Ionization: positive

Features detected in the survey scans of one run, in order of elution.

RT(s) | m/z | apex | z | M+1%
927 | 101.071 | 1.0e5 | - | -
927 | 124.097 | 2.2e4 | - | -
927 | 213.159 | 1.8e4 | - | -
929 | 141.113 | 2.3e5 | - | -
929 | 926.782 | 3.4e4 | - | -
929 | 149.117 | 2.1e4 | - | -
931 | 139.075 | 1.1e5 | - | -
931 | 140.971 | 5.7e4 | - | -
931 | 134.071 | 3.7e4 | - | -
931 | 906.775 | 3.3e4 | - | -
931 | 237.196 | 3.1e4 | - | -
931 | 180.138 | 2.6e4 | - | -
931 | 202.144 | 2.4e4 | - | -
933 | 122.097 | 7.0e5 | - | -
933 | 716.829 | 1.3e5 | - | -
933 | 140.068 | 1.1e5 | - | -
933 | 800.811 | 8.3e4 | - | -
933 | 358.892 | 7.7e4 | - | -
933 | 215.125 | 4.9e4 | - | -
933 | 137.984 | 4.9e4 | - | -
933 | 180.964 | 4.8e4 | - | -
933 | 106.040 | 4.6e4 | - | -
933 | 137.071 | 4.5e4 | - | -
933 | 230.175 | 4.4e4 | - | -
933 | 186.944 | 4.4e4 | - | -
933 | 105.039 | 4.2e4 | - | -
933 | 296.051 | 4.1e4 | - | -
933 | 335.124 | 3.7e4 | - | -
933 | 180.159 | 3.6e4 | - | -
933 | 168.954 | 3.6e4 | - | -
933 | 179.107 | 3.0e4 | - | -
933 | 186.912 | 2.8e4 | - | -
933 | 213.148 | 2.1e4 | - | -
935 | 104.009 | 6.7e5 | - | -
935 | 526.883 | 6.5e5 | - | -
935 | 380.874 | 6.2e5 | - | -
935 | 212.936 | 6.1e5 | - | -
935 | 169.980 | 5.5e5 | - | -
935 | 234.077 | 5.1e5 | 1 | 7
935 | 358.918 | 5.0e5 | 1 | 5
935 | 314.902 | 4.8e5 | - | -
935 | 402.882 | 4.1e5 | - | -
935 | 464.882 | 4.0e5 | - | -
935 | 128.949 | 3.1e5 | - | -
935 | 610.865 | 2.8e5 | - | -
935 | 446.846 | 2.8e5 | - | -
935 | 239.089 | 2.8e5 | 1 | 12
935 | 128.958 | 2.6e5 | - | -
935 | 424.864 | 2.3e5 | - | -
935 | 486.838 | 2.2e5 | - | -
935 | 209.972 | 2.2e5 | - | -
935 | 486.864 | 2.1e5 | - | -
935 | 632.847 | 2.0e5 | - | -
935 | 144.927 | 1.9e5 | - | -
935 | 173.078 | 1.9e5 | - | -
935 | 694.847 | 1.8e5 | - | -
935 | 354.895 | 1.7e5 | - | -
935 | 128.947 | 1.6e5 | - | -
935 | 88.113 | 1.6e5 | - | -
935 | 420.866 | 1.6e5 | - | -
935 | 552.810 | 1.5e5 | - | -
935 | 570.846 | 1.3e5 | - | -
935 | 778.829 | 1.0e5 | - | -
935 | 654.828 | 9.8e4 | - | -
935 | 508.846 | 8.4e4 | - | -
935 | 164.930 | 8.3e4 | - | -
935 | 129.072 | 8.2e4 | - | -
935 | 530.827 | 8.0e4 | - | -
935 | 190.954 | 7.8e4 | - | -
935 | 658.773 | 7.1e4 | - | -
935 | 248.931 | 7.0e4 | - | -
935 | 142.967 | 6.2e4 | - | -
935 | 405.199 | 6.1e4 | - | -
935 | 128.944 | 6.1e4 | - | -
935 | 592.828 | 6.0e4 | - | -
935 | 186.956 | 5.7e4 | - | -
935 | 128.937 | 5.6e4 | - | -
935 | 592.802 | 5.6e4 | - | -
935 | 862.812 | 5.4e4 | - | -
935 | 636.792 | 5.4e4 | - | -
935 | 124.076 | 5.0e4 | - | -
935 | 528.886 | 4.6e4 | - | -
935 | 822.793 | 4.0e4 | - | -
935 | 157.083 | 3.9e4 | - | -
935 | 230.916 | 3.4e4 | - | -
935 | 873.802 | 2.9e4 | - | -
935 | 182.154 | 2.7e4 | - | -
935 | 87.092 | 2.7e4 | - | -
935 | 199.133 | 2.6e4 | - | -
935 | 210.196 | 2.5e4 | - | -
935 | 789.819 | 2.3e4 | - | -
937 | 128.959 | 3.9e5 | - | -
937 | 128.950 | 3.9e5 | - | -
937 | 442.900 | 3.0e5 | - | -
937 | 548.865 | 2.9e5 | - | -
937 | 129.077 | 2.8e5 | - | -
937 | 128.960 | 1.9e5 | - | -
937 | 212.032 | 1.0e5 | - | -
937 | 198.209 | 9.8e4 | - | -
937 | 128.961 | 7.9e4 | - | -
